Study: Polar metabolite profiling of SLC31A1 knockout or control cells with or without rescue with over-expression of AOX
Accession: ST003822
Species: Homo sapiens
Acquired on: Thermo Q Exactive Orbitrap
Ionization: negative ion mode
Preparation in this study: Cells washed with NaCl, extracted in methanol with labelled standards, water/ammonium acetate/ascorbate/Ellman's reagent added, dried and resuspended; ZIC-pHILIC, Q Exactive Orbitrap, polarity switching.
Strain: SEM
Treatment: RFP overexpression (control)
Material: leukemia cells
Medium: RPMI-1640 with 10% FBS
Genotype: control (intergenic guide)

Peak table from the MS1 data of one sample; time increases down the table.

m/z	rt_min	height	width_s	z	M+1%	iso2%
230.067	9.92	8.2e4	9	-	-	-
302.534	9.92	7.9e5	13	1	13	-
453.089	9.92	6.4e5	46	1	21	-
73.030	9.92	4.7e5	24	-	-	-
191.030	9.92	3.4e5	9	-	-	-
129.015	9.92	3.1e5	12	-	-	-
466.003	9.92	2.3e5	15	-	-	-
96.977	9.92	2.1e5	421	-	-	-
174.013	9.92	1.9e5	21	-	-	-
140.983	9.92	1.9e5	24	-	-	-
207.051	9.92	1.8e5	12	-	-	-
405.030	9.92	1.5e5	27	-	-	-
161.036	9.92	1.4e5	21	-	-	-
118.030	9.92	1.3e5	27	-	-	-
367.090	9.92	1.3e5	64	-	-	-
94.030	9.92	1.3e5	13	-	-	-
361.041	9.92	1.2e5	18	-	-	-
449.990	9.92	1.1e5	10	-	-	-
84.017	9.92	1.1e5	7	-	-	-
448.005	9.92	1.1e5	12	-	-	-
525.111	9.92	8.3e4	4	-	-	-
251.018	9.92	7.1e4	4	-	-	-
112.988	9.95	6.8e5	18	-	-	-
454.572	9.95	1.7e5	6	-	-	-
129.059	9.95	1.1e5	7	-	-	-
541.085	9.95	1.1e5	12	-	-	-
185.987	9.95	9.2e4	15	-	-	-
159.030	9.95	9.1e4	13	-	-	-
183.007	9.95	9.0e4	7	-	-	-
424.043	9.97	1.1e6	9	-	-	-
406.032	9.97	9.1e5	12	-	-	-
417.053	9.97	6.7e5	10	-	-	-
440.999	9.97	4.4e5	6	1	27	-
422.989	9.97	1.4e5	9	-	-	-
120.999	9.97	1.3e5	31	-	-	-
343.078	9.97	1.3e5	22	-	-	-
129.056	9.97	1.2e5	25	-	-	-
459.008	9.97	1.2e5	9	-	-	-
361.020	9.97	9.7e4	9	-	-	-
202.072	9.97	9.2e4	12	-	-	-
140.035	9.97	8.9e4	47	-	-	-
161.046	9.97	8.6e4	7	-	-	-
258.039	9.97	8.6e4	6	-	-	-
102.020	9.97	8.6e4	30	-	-	-
124.994	9.97	8.2e4	7	-	-	-
294.994	9.97	7.4e4	3	-	-	-
453.994	9.97	7.4e4	9	-	-	-
131.026	9.97	7.3e4	6	-	-	-
615.017	9.97	7.2e4	4	-	-	-
439.034	9.99	7.6e4	10	-	-	-
154.003	10.00	1.8e5	9	-	-	-
613.144	10.00	1.6e5	9	1	20	-
582.110	10.00	1.2e5	9	1	53	-
150.002	10.00	1.1e5	45	-	-	-
151.051	10.00	7.8e4	13	-	-	-
185.010	10.00	7.8e4	12	-	-	-
399.042	10.02	7.1e5	16	1	17	-
320.063	10.02	4.2e5	30	-	-	-
72.993	10.02	2.8e5	10	-	-	-
118.998	10.02	2.7e5	9	-	-	-
531.051	10.02	1.2e5	9	-	-	-
600.121	10.02	1.1e5	8	-	-	-
377.035	10.02	9.7e4	13	-	-	-
144.030	10.02	8.7e4	15	-	-	-
315.036	10.02	7.1e4	22	-	-	-
257.982	10.04	4.3e5	3	-	-	-
593.101	10.04	1.1e5	21	-	-	-
602.988	10.04	9.0e4	6	-	-	-
259.986	10.04	8.8e4	6	-	-	-
85.030	10.05	1.4e6	12	-	-	-
201.004	10.05	8.9e5	21	-	-	-
251.041	10.05	1.9e5	29	-	-	-
479.086	10.05	1.6e5	25	-	-	-
755.081	10.05	1.4e5	10	-	-	-
549.094	10.05	1.3e5	18	-	-	-
285.026	10.05	1.2e5	27	-	-	-
223.025	10.05	1.0e5	12	-	-	-
74.991	10.05	8.8e4	9	-	-	-
94.030	10.05	8.4e4	17	-	-	-
297.083	10.05	7.2e4	6	-	-	-
76.012	10.07	4.1e5	17	-	-	-
598.104	10.07	1.8e5	9	1	35	-
233.011	10.07	1.3e5	13	-	-	-
77.013	10.07	9.3e4	12	-	-	-
289.069	10.07	7.2e4	9	-	-	-
456.993	10.09	1.9e5	7	1	21	-
438.983	10.09	1.9e5	12	1	22	-
634.048	10.10	4.4e5	14	-	-	-
72.993	10.10	3.0e5	32	-	-	-
189.022	10.10	1.7e5	12	-	-	-
207.025	10.10	1.7e5	12	-	-	-
163.018	10.10	1.3e5	11	-	-	-
656.027	10.10	1.2e5	18	-	-	-
175.032	10.10	1.1e5	11	-	-	-
452.993	10.12	8.9e4	12	-	-	-
263.089	10.12	8.1e4	11	-	-	-
437.020	10.12	7.3e5	12	1	18	-
228.997	10.12	4.6e5	17	-	-	-
197.995	10.12	2.1e5	32	-	-	-
154.003	10.12	1.5e5	14	-	-	-
421.025	10.12	1.4e5	18	-	-	-
310.989	10.12	1.1e5	9	-	-	-
242.031	10.12	1.0e5	11	-	-	-
459.002	10.15	9.6e4	11	-	-	-
197.977	10.17	1.7e5	11	-	-	-
135.986	10.17	1.3e5	38	-	-	-
163.032	10.17	1.1e5	8	-	-	-
387.058	10.17	1.1e5	47	-	-	-
325.079	10.17	8.2e4	11	-	-	-
232.046	10.19	9.8e4	14	-	-	-
257.982	10.20	3.4e5	3	-	-	-
302.052	10.20	3.3e5	31	1	19	-
455.085	10.20	1.7e5	9	-	-	-
153.990	10.20	1.4e5	18	-	-	-
189.021	10.20	1.3e5	17	-	-	-
175.032	10.20	1.2e5	11	-	-	-
262.057	10.20	1.2e5	12	-	-	-
287.041	10.20	1.2e5	12	-	-	-
366.069	10.20	1.1e5	12	-	-	-
347.041	10.20	8.9e4	9	-	-	-
338.045	10.20	8.5e4	15	-	-	-
449.074	10.20	8.3e4	30	-	-	-
426.098	10.20	8.3e4	32	-	-	-
485.079	10.20	8.1e4	9	-	-	-
187.098	10.20	7.1e4	8	-	-	-
127.004	10.22	1.3e6	11	-	-	-
112.988	10.22	5.6e5	9	-	-	-
399.058	10.22	1.5e5	23	-	-	-
142.015	10.22	1.4e5	33	-	-	-
185.112	10.22	7.9e4	17	-	-	-
71.014	10.25	3.7e5	11	-	-	-
129.056	10.25	1.1e5	45	-	-	-
103.004	10.27	9.1e5	14	-	-	-
337.042	10.27	6.3e5	17	-	-	-
88.988	10.27	5.5e5	82	-	-	-
385.027	10.27	2.0e5	20	-	-	-
197.977	10.27	1.9e5	14	-	-	-
407.009	10.27	1.6e5	20	-	-	-
351.094	10.27	1.3e5	32	1	13	-
294.084	10.27	1.3e5	38	-	-	-
175.017	10.27	1.2e5	15	-	-	-
205.036	10.27	1.1e5	26	-	-	-
229.977	10.27	1.0e5	20	-	-	-
369.032	10.29	2.6e5	15	-	-	-
361.023	10.29	1.9e5	17	-	-	-
363.002	10.30	1.5e6	12	1	13	-
394.032	10.30	3.9e5	14	-	-	-
362.006	10.30	3.9e5	12	-	-	-
431.084	10.30	3.6e5	24	1	20	-
86.025	10.30	1.9e5	20	-	-	-
355.016	10.30	1.4e5	14	-	-	-
387.042	10.30	1.1e5	18	-	-	-
84.009	10.30	9.5e4	12	-	-	-
124.040	10.30	8.1e4	23	-	-	-
242.177	10.30	8.0e4	23	-	-	-
397.100	10.30	7.4e4	8	-	-	-
172.025	10.32	1.8e5	23	-	-	-
154.003	10.32	1.4e5	21	-	-	-
463.074	10.32	1.3e5	13	1	30	-
116.983	10.32	9.2e4	29	-	-	-
129.092	10.32	9.1e4	23	-	-	-
524.000	10.32	7.9e4	14	-	-	-
288.997	10.32	7.7e4	13	-	-	-
377.018	10.35	9.9e5	14	1	15	-
407.084	10.35	6.9e5	32	1	19	-
396.032	10.35	2.0e5	13	1	21	-
221.031	10.35	1.3e5	13	-	-	-
350.039	10.35	1.1e5	11	-	-	-
185.082	10.35	8.7e4	21	-	-	-
382.551	10.35	8.2e4	12	-	-	-
229.012	10.35	7.5e4	9	-	-	-
527.070	10.37	1.1e5	14	-	-	-
329.052	10.37	9.4e4	16	-	-	-
78.959	10.37	6.2e5	9	-	-	-
112.988	10.37	4.3e5	8	-	-	-
376.021	10.37	2.9e5	12	-	-	-
198.986	10.37	2.3e5	52	-	-	-
197.996	10.37	2.1e5	24	-	-	-
171.997	10.37	1.8e5	11	-	-	-
200.986	10.37	1.3e5	41	-	-	-
115.040	10.37	1.3e5	38	-	-	-
199.025	10.37	1.0e5	24	-	-	-
365.017	10.37	8.9e4	9	-	-	-
87.045	10.37	8.1e4	26	-	-	-
241.036	10.37	8.1e4	39	-	-	-
271.046	10.39	8.1e4	18	-	-	-
261.949	10.40	6.5e5	18	1	7	8
322.045	10.40	4.7e5	11	-	-	-
333.060	10.40	3.9e5	10	1	13	-
187.025	10.40	2.0e5	21	-	-	-
197.978	10.40	1.9e5	14	-	-	-
309.047	10.40	1.8e5	26	-	-	-
194.947	10.40	1.4e5	14	-	-	-
176.936	10.40	1.4e5	14	-	-	-
275.022	10.40	1.2e5	5	-	-	-
121.041	10.40	1.1e5	33	-	-	-
231.015	10.40	9.2e4	9	-	-	-
307.008	10.40	8.7e4	11	-	-	-
509.060	10.40	8.2e4	20	-	-	-
166.055	10.40	8.0e4	24	-	-	-
259.023	10.42	1.4e5	12	-	-	-
349.023	10.42	1.5e6	11	1	11	-
395.028	10.42	1.5e6	13	-	-	-
461.058	10.42	7.4e5	12	1	23	10
319.012	10.42	6.8e5	8	1	13	-
295.068	10.42	6.0e5	23	1	13	-
348.026	10.42	4.3e5	11	-	-	-
273.073	10.42	3.8e5	11	1	15	-
345.059	10.42	3.4e5	11	-	-	-
507.044	10.42	2.7e5	6	1	16	-
279.036	10.42	2.4e5	24	-	-	-
333.028	10.42	2.3e5	6	-	-	-
318.016	10.42	2.1e5	6	-	-	-
257.031	10.42	1.8e5	14	-	-	-
365.074	10.42	1.8e5	37	-	-	-
539.070	10.42	1.7e5	15	-	-	-
389.074	10.42	1.6e5	23	-	-	-
243.063	10.42	1.6e5	12	-	-	-
459.079	10.42	1.6e5	20	-	-	-
321.028	10.42	1.3e5	19	-	-	-
365.036	10.42	1.2e5	11	-	-	-
279.073	10.42	1.2e5	12	-	-	-
511.076	10.42	1.2e5	36	-	-	-
421.063	10.42	1.1e5	23	1	38	-
125.995	10.42	1.1e5	30	-	-	-
133.019	10.42	1.1e5	11	-	-	-
356.063	10.42	9.6e4	12	-	-	-
224.981	10.42	9.0e4	8	-	-	-
522.977	10.42	8.5e4	11	-	-	-
523.072	10.42	7.8e4	11	-	-	-
203.020	10.42	7.4e4	6	-	-	-
521.059	10.44	1.1e5	15	-	-	-
303.036	10.45	9.1e5	12	1	12	15
259.046	10.45	2.7e5	14	-	-	-
465.091	10.45	1.3e5	15	-	-	-
215.033	10.45	1.2e5	11	-	-	-
304.992	10.45	8.6e4	8	-	-	-
363.058	10.45	8.1e4	9	-	-	-
437.076	10.47	8.1e4	12	-	-	-
125.024	10.48	2.6e5	17	-	-	-
379.069	10.48	2.4e5	21	-	-	-
201.041	10.48	1.6e5	27	-	-	-
222.062	10.48	1.4e5	8	-	-	-
326.975	10.48	1.4e5	22	-	-	-
213.041	10.48	1.3e5	12	-	-	-
195.030	10.48	8.5e4	12	-	-	-
84.009	10.48	8.4e4	11	-	-	-
392.016	10.50	1.5e6	8	-	-	-
136.033	10.50	1.5e6	5	-	-	-
323.063	10.50	1.1e6	29	1	13	-
161.046	10.50	8.5e5	15	-	-	-
275.041	10.50	7.3e5	16	1	10	8
391.033	10.50	5.2e5	3	-	-	-
537.054	10.50	4.4e5	9	1	21	-
168.991	10.50	3.9e5	11	-	-	-
521.115	10.50	1.9e5	16	-	-	-
503.055	10.50	1.8e5	5	-	-	-
481.065	10.50	1.6e5	17	-	-	-
151.994	10.50	1.6e5	36	-	-	-
536.058	10.50	1.6e5	6	-	-	-
493.064	10.50	1.2e5	38	-	-	-
108.000	10.50	9.8e4	9	-	-	-
328.938	10.50	9.4e4	14	-	-	-
362.085	10.50	9.3e4	8	-	-	-
453.034	10.50	7.6e4	9	-	-	-
249.042	10.50	7.2e4	5	-	-	-
357.970	10.52	1.3e5	12	-	-	-
391.089	10.53	3.8e5	14	-	-	-
159.030	10.53	1.2e5	14	-	-	-
375.058	10.53	1.0e5	18	-	-	-
395.064	10.53	8.3e4	9	-	-	-
239.004	10.53	7.6e4	5	-	-	-
248.049	10.53	7.5e4	9	-	-	-
565.107	10.53	7.2e4	17	-	-	-
272.041	10.55	8.1e4	11	-	-	-
426.982	10.55	8.0e4	8	-	-	-
127.004	10.55	1.1e6	29	-	-	-
134.988	10.55	5.3e5	6	-	-	-
579.103	10.55	2.3e5	11	-	-	-
249.062	10.55	2.3e5	14	-	-	-
239.078	10.55	1.7e5	12	-	-	-
145.051	10.55	1.5e5	56	-	-	-
108.992	10.55	1.1e5	30	-	-	-
386.017	10.55	9.8e4	14	-	-	-
221.060	10.55	9.6e4	6	-	-	-
310.989	10.55	9.6e4	44	-	-	-
531.084	10.57	1.3e5	12	-	-	-
88.988	10.58	9.8e5	8	-	-	-
247.046	10.58	5.3e5	16	-	-	-
100.040	10.58	3.7e5	322	-	-	-
124.994	10.58	1.1e5	8	-	-	-
262.057	10.58	1.1e5	10	-	-	-
157.087	10.58	1.0e5	36	-	-	-
262.029	10.58	8.7e4	12	-	-	-
157.012	10.60	4.1e5	32	-	-	-
115.077	10.60	1.9e5	489	-	-	-
135.042	10.60	1.5e5	20	-	-	-
286.920	10.60	1.2e5	44	-	-	-
241.218	10.60	7.5e4	11	-	-	-
580.107	10.60	7.1e4	12	-	-	-
422.964	10.62	2.3e5	23	1	19	-
422.088	10.62	7.5e4	24	-	-	-
135.025	10.63	1.5e6	9	-	-	-
456.993	10.63	9.9e5	20	1	14	20
261.025	10.63	9.4e5	9	-	-	-
134.988	10.63	8.1e5	6	-	-	-
351.038	10.63	6.9e5	37	-	-	-
228.997	10.63	6.5e5	38	1	11	-
135.023	10.63	5.8e5	11	-	-	-
307.048	10.63	5.7e5	17	-	-	-
135.039	10.63	4.4e5	6	-	-	-
207.004	10.63	2.9e5	12	-	-	-
467.085	10.63	2.3e5	22	1	16	-
332.063	10.63	2.2e5	6	-	-	-
452.993	10.63	1.6e5	14	1	17	-
74.001	10.63	1.4e5	15	-	-	-
206.935	10.63	1.3e5	18	-	-	-
497.057	10.63	1.3e5	14	-	-	-
466.090	10.63	7.0e4	18	-	-	-
438.982	10.65	2.6e5	17	1	15	-
306.052	10.65	1.3e5	17	-	-	-
423.252	10.65	8.3e4	8	-	-	-
217.036	10.65	1.5e6	15	1	10	-
87.009	10.65	1.0e6	9	-	-	-
279.053	10.65	5.3e5	9	1	11	-
108.004	10.65	3.2e5	60	-	-	-
350.042	10.65	2.5e5	8	-	-	-
197.009	10.65	2.2e5	11	-	-	-
116.035	10.65	2.2e5	130	-	-	-
534.969	10.65	1.6e5	12	1	35	52
437.006	10.65	1.4e5	9	-	-	-
182.997	10.65	1.4e5	9	-	-	-
105.758	10.65	1.3e5	17	-	-	-
422.791	10.65	1.2e5	15	-	-	-
647.007	10.65	1.2e5	12	1	23	-
278.059	10.65	1.1e5	25	-	-	-
228.984	10.65	9.4e4	14	-	-	-
357.047	10.65	9.2e4	14	-	-	-
153.946	10.65	8.3e4	18	-	-	-
535.038	10.65	7.2e4	11	-	-	-
135.025	10.68	1.5e6	11	-	-	-
135.034	10.68	1.3e6	12	-	-	-
71.014	10.68	4.6e5	14	-	-	-
273.025	10.68	3.5e5	20	-	-	-
438.023	10.68	2.7e5	12	-	-	-
291.036	10.68	2.7e5	24	-	-	-
195.051	10.68	2.4e5	14	-	-	-
365.085	10.68	2.3e5	20	-	-	-
135.047	10.68	2.2e5	8	-	-	-
207.023	10.68	2.2e5	12	-	-	-
86.025	10.68	1.4e5	17	-	-	-
87.045	10.68	1.2e5	14	-	-	-
112.004	10.68	1.1e5	53	-	-	-
308.052	10.68	1.1e5	5	-	-	-
242.176	10.68	7.3e4	5	-	-	-
556.086	10.68	7.1e4	5	-	-	-
135.071	10.70	5.8e5	12	-	-	-
289.033	10.70	1.6e5	12	-	-	-
364.041	10.73	2.7e5	23	-	-	-
291.084	10.73	1.9e5	21	-	-	-
189.021	10.73	1.8e5	15	-	-	-
567.055	10.73	1.5e5	12	-	-	-
445.062	10.73	1.4e5	17	1	31	-
135.986	10.73	1.1e5	11	-	-	-
207.093	10.73	9.8e4	20	-	-	-
198.060	10.73	8.8e4	12	-	-	-
453.034	10.73	8.1e4	6	-	-	-
423.071	10.75	2.1e5	29	-	-	-
135.025	10.75	1.3e6	12	-	-	-
311.062	10.75	1.0e6	15	1	16	-
378.037	10.75	9.4e5	18	-	-	-
362.042	10.75	5.9e5	23	-	-	-
317.052	10.75	1.5e5	14	-	-	-
143.072	10.75	1.2e5	88	-	-	-
171.067	10.75	1.2e5	49	-	-	-
181.992	10.75	1.2e5	38	-	-	-
208.047	10.75	8.7e4	6	-	-	-
307.032	10.75	7.9e4	6	-	-	-
213.008	10.75	7.4e4	6	-	-	-
368.009	10.75	7.3e4	18	-	-	-
422.977	10.77	1.7e5	8	-	-	-
422.946	10.77	7.8e4	8	-	-	-
439.095	10.77	7.1e4	12	-	-	-
135.025	10.78	7.4e5	18	-	-	-
112.988	10.78	6.3e5	21	-	-	-
363.069	10.78	5.3e5	22	-	-	-
282.020	10.78	4.2e5	6	-	-	-
439.091	10.78	1.5e5	8	-	-	-
176.020	10.78	1.5e5	12	-	-	-
135.056	10.78	1.1e5	14	-	-	-
795.057	10.78	9.1e4	6	-	-	-
366.971	10.78	8.9e4	12	-	-	-
135.036	10.80	1.0e6	20	-	-	-
505.989	10.80	5.4e5	11	1	15	-
134.987	10.80	3.9e5	5	-	-	-
135.038	10.80	3.5e5	14	-	-	-
78.959	10.80	3.3e5	23	-	-	-
71.014	10.80	2.7e5	6	-	-	-
136.041	10.80	2.4e5	426	-	-	-
283.265	10.80	2.1e5	74	-	-	-
